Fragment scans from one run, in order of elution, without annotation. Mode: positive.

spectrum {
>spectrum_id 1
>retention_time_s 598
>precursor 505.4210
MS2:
505.420 | 100.0; 503.534 | 10.1; 503.488 | 28.2; 503.312 | 10.3; 503.279 | 13.1;
486.485 | 7.9; 485.476 | 9.5; 365.422 | 6.9; 349.322 | 5.2; 280.258 | 5.4;
186.079 | 4.8; 177.120 | 6.7; 175.154 | 8.1; 163.119 | 4.8
}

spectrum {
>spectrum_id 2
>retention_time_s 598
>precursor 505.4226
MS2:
505.424 | 100.0; 503.491 | 22.5; 503.288 | 12.1; 503.227 | 4.4; 502.341 | 2.5;
487.479 | 2.7; 486.564 | 2.8; 486.478 | 2.5; 485.498 | 4.3; 466.299 | 2.4;
456.933 | 3.0; 338.319 | 3.1; 307.285 | 2.6; 153.052 | 2.4
}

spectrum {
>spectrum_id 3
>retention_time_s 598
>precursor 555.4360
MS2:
555.435 | 100.0; 552.638 | 17.5; 552.559 | 7.0; 552.450 | 18.7; 534.525 | 7.6;
501.334 | 8.1; 328.231 | 9.6; 327.224 | 54.3; 327.189 | 13.4; 279.290 | 9.1;
278.285 | 30.9; 273.176 | 36.6; 254.281 | 6.5; 211.149 | 7.0
}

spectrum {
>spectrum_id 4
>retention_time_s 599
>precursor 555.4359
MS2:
555.436 | 100.0; 553.458 | 4.5; 553.331 | 7.4; 552.631 | 5.3; 551.639 | 4.6;
535.512 | 7.3; 534.537 | 8.0; 329.232 | 6.5; 328.232 | 12.2; 327.225 | 50.2;
299.188 | 7.4; 278.289 | 10.0; 273.177 | 32.4; 264.268 | 8.8
}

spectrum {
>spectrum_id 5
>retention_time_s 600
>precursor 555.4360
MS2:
555.436 | 100.0; 553.279 | 11.4; 552.635 | 12.7; 534.510 | 13.4; 328.223 | 13.2;
327.228 | 36.8; 301.212 | 8.6; 299.192 | 11.4; 284.323 | 9.2; 278.284 | 17.3;
273.179 | 14.7; 268.299 | 8.8; 264.266 | 16.7; 255.230 | 9.2
}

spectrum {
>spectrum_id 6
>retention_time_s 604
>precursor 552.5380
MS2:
550.631 | 100.0; 536.531 | 4.7; 535.530 | 23.3; 534.534 | 38.1; 517.516 | 4.9;
516.526 | 8.3; 298.343 | 5.2; 278.285 | 6.8; 268.265 | 6.3; 265.276 | 11.9;
264.267 | 80.0; 253.263 | 4.7; 250.255 | 29.9; 119.085 | 4.3
}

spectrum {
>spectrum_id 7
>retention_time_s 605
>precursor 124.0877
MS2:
124.087 | 100.0; 107.059 | 1.9; 98.986 | 3.8; 90.037 | 3.1; 84.044 | 1.9;
83.064 | 3.9
}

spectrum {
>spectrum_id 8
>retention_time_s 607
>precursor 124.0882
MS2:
124.087 | 100.0; 107.059 | 1.1; 97.078 | 0.9; 83.059 | 1.1
}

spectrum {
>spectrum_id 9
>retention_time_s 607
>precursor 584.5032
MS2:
584.503 | 100.0; 582.526 | 14.5; 582.455 | 27.3; 582.359 | 8.0; 581.455 | 24.1;
327.216 | 5.8; 326.214 | 10.4; 325.208 | 16.7; 325.143 | 5.2; 305.247 | 4.9;
303.232 | 10.9; 301.213 | 7.8; 200.958 | 4.5; 80.885 | 4.6
}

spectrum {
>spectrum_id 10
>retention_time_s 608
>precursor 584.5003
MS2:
584.500 | 100.0; 582.530 | 4.5; 582.449 | 9.6; 582.364 | 4.9; 581.454 | 21.3;
581.392 | 2.5; 329.263 | 3.0; 325.213 | 9.5; 318.171 | 3.2; 307.254 | 2.4;
304.247 | 2.7; 301.202 | 2.1; 272.162 | 2.7; 151.078 | 3.4
}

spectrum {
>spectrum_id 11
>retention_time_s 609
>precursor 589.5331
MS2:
589.532 | 12.1; 587.551 | 30.5; 587.486 | 39.5; 586.493 | 100.0; 572.523 | 7.9;
326.306 | 10.6; 308.293 | 15.7; 308.260 | 6.7; 307.264 | 22.6; 306.285 | 17.7;
304.240 | 9.1; 262.249 | 13.8; 195.141 | 9.4; 81.072 | 11.1
}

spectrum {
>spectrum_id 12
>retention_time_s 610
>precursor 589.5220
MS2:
587.538 | 13.0; 587.488 | 20.8; 586.490 | 100.0; 586.378 | 4.0; 573.552 | 4.1;
326.316 | 4.7; 308.287 | 7.6; 307.259 | 16.1; 306.280 | 19.5; 306.230 | 4.4;
304.227 | 9.4; 177.156 | 3.8; 137.131 | 3.8; 96.090 | 4.6
}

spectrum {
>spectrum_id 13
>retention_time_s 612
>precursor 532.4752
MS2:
532.474 | 100.0; 530.461 | 13.6; 530.289 | 6.5; 529.510 | 11.2; 515.461 | 8.4;
514.462 | 29.1; 511.508 | 11.9; 485.303 | 6.5; 390.353 | 6.0; 389.760 | 8.8;
248.168 | 6.9; 226.952 | 6.2; 125.094 | 8.4; 90.980 | 5.8
}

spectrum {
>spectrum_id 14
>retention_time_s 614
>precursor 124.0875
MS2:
124.087 | 100.0; 107.062 | 0.7
}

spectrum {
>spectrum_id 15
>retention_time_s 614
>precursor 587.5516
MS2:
587.547 | 37.8; 585.598 | 9.0; 585.484 | 100.0; 547.017 | 5.2; 542.489 | 4.9;
528.676 | 5.0; 419.299 | 5.4; 391.399 | 5.8; 324.303 | 5.6; 324.234 | 5.0;
306.274 | 15.9; 306.239 | 6.3; 305.233 | 8.1; 303.223 | 8.6
}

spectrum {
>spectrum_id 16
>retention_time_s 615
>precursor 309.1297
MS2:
309.129 | 100.0; 307.178 | 11.0; 307.155 | 11.0; 306.669 | 6.1; 295.129 | 6.1;
293.082 | 5.5; 292.205 | 10.7; 289.097 | 7.6; 251.122 | 5.5; 223.120 | 5.8;
219.037 | 7.9; 165.086 | 7.3; 128.860 | 12.2; 123.053 | 5.2
}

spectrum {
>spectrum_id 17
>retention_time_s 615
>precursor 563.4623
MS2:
563.464 | 100.0; 561.598 | 11.8; 561.564 | 18.5; 561.330 | 47.4; 560.533 | 48.2;
560.371 | 9.1; 452.178 | 14.7; 310.304 | 10.3; 309.328 | 9.4; 282.287 | 14.4;
245.222 | 9.7; 238.243 | 9.7; 175.142 | 9.1; 163.149 | 8.8
}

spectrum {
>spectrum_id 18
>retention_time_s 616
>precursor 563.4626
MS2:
563.465 | 100.0; 561.402 | 17.0; 561.343 | 12.7; 561.300 | 11.1; 561.021 | 8.2;
560.522 | 26.8; 560.490 | 13.1; 469.328 | 9.8; 377.211 | 7.3; 313.255 | 7.5;
282.285 | 12.5; 280.257 | 11.8; 270.277 | 9.5; 93.073 | 7.5
}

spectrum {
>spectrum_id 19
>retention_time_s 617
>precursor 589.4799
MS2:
589.479 | 100.0; 587.569 | 35.8; 587.526 | 28.4; 587.467 | 8.1; 586.534 | 11.4;
586.490 | 10.2; 558.815 | 10.7; 304.266 | 13.7; 264.265 | 8.4; 263.226 | 10.4;
253.118 | 9.6; 149.139 | 8.9; 127.154 | 7.1; 97.065 | 7.4
}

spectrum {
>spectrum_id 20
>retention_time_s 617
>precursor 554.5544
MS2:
552.633 | 37.4; 551.627 | 100.0; 551.363 | 11.4; 550.634 | 8.5; 537.557 | 15.8;
536.540 | 22.2; 403.156 | 8.5; 298.312 | 20.2; 280.292 | 11.7; 267.217 | 10.8;
260.149 | 9.4; 256.264 | 10.8; 253.198 | 9.1; 121.093 | 9.1
}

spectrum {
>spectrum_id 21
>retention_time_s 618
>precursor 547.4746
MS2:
547.468 | 95.3; 545.867 | 19.8; 544.506 | 14.6; 490.364 | 13.5; 435.243 | 14.6;
333.338 | 29.2; 329.277 | 14.6; 298.345 | 100.0; 295.272 | 13.5; 235.073 | 13.5;
224.920 | 15.6; 209.133 | 13.5; 183.112 | 18.8; 169.169 | 19.3
}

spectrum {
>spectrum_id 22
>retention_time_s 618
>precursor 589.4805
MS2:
589.481 | 100.0; 587.550 | 87.6; 587.480 | 27.5; 586.482 | 10.8; 585.894 | 14.2;
574.545 | 9.3; 310.307 | 8.3; 308.258 | 18.5; 304.277 | 12.0; 247.241 | 11.1;
174.082 | 11.1; 171.113 | 8.9; 121.105 | 9.9; 111.114 | 10.2
}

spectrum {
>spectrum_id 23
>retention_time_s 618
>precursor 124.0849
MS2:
124.087 | 100.0; 83.066 | 1.5
}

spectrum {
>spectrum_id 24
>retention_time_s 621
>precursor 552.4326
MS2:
550.627 | 100.0; 550.517 | 4.0; 534.006 | 2.7; 512.964 | 2.8; 472.380 | 3.1;
445.352 | 3.1; 314.344 | 2.6; 299.342 | 4.7; 298.348 | 8.2; 282.288 | 3.7;
271.202 | 2.7; 266.283 | 3.3; 205.153 | 3.9; 168.096 | 3.1
}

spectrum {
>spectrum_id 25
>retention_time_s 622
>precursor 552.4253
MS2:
552.427 | 9.5; 550.628 | 100.0; 536.549 | 9.9; 473.378 | 5.3; 459.357 | 6.4;
336.246 | 6.7; 299.352 | 4.7; 298.345 | 4.1; 296.331 | 2.9; 266.290 | 3.0;
265.278 | 3.9; 256.265 | 4.4; 157.102 | 5.3; 137.133 | 2.8
}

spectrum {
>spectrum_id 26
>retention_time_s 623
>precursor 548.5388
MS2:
548.532 | 74.9; 546.401 | 20.6; 472.361 | 29.7; 472.179 | 17.4; 459.359 | 18.7;
438.478 | 22.6; 298.342 | 100.0; 282.276 | 56.8; 264.267 | 81.3; 231.170 | 27.7;
197.114 | 27.1; 175.014 | 18.7; 136.087 | 30.3; 128.060 | 18.1
}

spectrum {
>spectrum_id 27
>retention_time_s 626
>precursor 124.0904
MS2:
124.087 | 100.0; 121.963 | 1.4; 97.061 | 1.3; 84.071 | 1.3; 83.063 | 3.3
}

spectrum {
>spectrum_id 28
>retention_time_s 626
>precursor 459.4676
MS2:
459.468 | 100.0; 457.361 | 3.3; 457.311 | 8.4; 456.452 | 5.3; 445.444 | 4.2;
431.418 | 3.7; 386.218 | 3.3; 383.779 | 3.4; 319.280 | 3.3; 318.298 | 3.6;
305.296 | 9.6; 277.258 | 10.6; 137.098 | 3.4; 122.086 | 3.7
}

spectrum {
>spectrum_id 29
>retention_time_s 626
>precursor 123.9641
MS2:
123.965 | 100.0; 109.113 | 10.7; 105.956 | 11.2; 96.074 | 11.7; 93.070 | 9.2;
83.062 | 18.9
}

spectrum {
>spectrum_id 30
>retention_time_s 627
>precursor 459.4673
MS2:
459.466 | 100.0; 457.404 | 5.9; 457.338 | 13.7; 457.269 | 10.9; 454.745 | 5.3;
438.230 | 5.9; 411.266 | 4.3; 332.323 | 5.2; 328.079 | 5.0; 290.274 | 4.5;
280.029 | 4.3; 278.262 | 5.3; 277.262 | 22.5; 214.105 | 5.0
}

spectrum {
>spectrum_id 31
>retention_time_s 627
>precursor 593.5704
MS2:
591.541 | 23.5; 590.541 | 100.0; 590.491 | 12.8; 589.530 | 15.5; 576.563 | 7.2;
575.575 | 11.9; 574.560 | 30.8; 292.297 | 10.8; 282.275 | 6.2; 264.268 | 37.7;
262.251 | 7.6; 252.255 | 5.3; 247.242 | 5.6; 135.115 | 5.3
}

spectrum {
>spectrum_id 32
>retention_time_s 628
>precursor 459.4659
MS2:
459.465 | 100.0; 457.268 | 12.0; 456.689 | 4.8; 429.380 | 4.8; 390.301 | 3.8;
343.202 | 5.3; 277.266 | 26.2; 275.242 | 5.3; 272.070 | 4.3; 264.256 | 3.8;
214.009 | 5.6; 198.212 | 6.6; 197.072 | 5.1; 158.962 | 4.1
}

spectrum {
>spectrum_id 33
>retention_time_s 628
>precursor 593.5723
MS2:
591.534 | 25.3; 591.393 | 14.5; 590.539 | 100.0; 575.563 | 35.2; 574.554 | 91.6;
556.538 | 32.6; 327.078 | 14.2; 292.301 | 18.0; 280.260 | 19.2; 265.273 | 17.7;
264.263 | 65.1; 263.262 | 14.5; 262.250 | 46.8; 250.253 | 23.3
}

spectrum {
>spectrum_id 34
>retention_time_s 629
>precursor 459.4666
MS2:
459.466 | 100.0; 457.548 | 9.1; 457.340 | 13.1; 457.277 | 18.4; 457.231 | 9.4;
447.813 | 7.0; 427.244 | 8.3; 346.052 | 7.0; 306.299 | 7.2; 304.284 | 7.0;
291.287 | 7.0; 278.269 | 7.2; 277.259 | 14.4; 262.247 | 7.8
}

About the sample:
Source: Homo sapiens
Instrument: impact
Preparation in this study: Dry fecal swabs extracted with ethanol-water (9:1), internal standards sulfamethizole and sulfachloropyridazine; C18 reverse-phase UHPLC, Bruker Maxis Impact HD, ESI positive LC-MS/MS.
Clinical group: healthy
Method: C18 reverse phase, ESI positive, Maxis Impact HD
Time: day 12
Extract: ethanol-water (9:1)
Material: feces
Dataset: Malawi Legume Study
Repository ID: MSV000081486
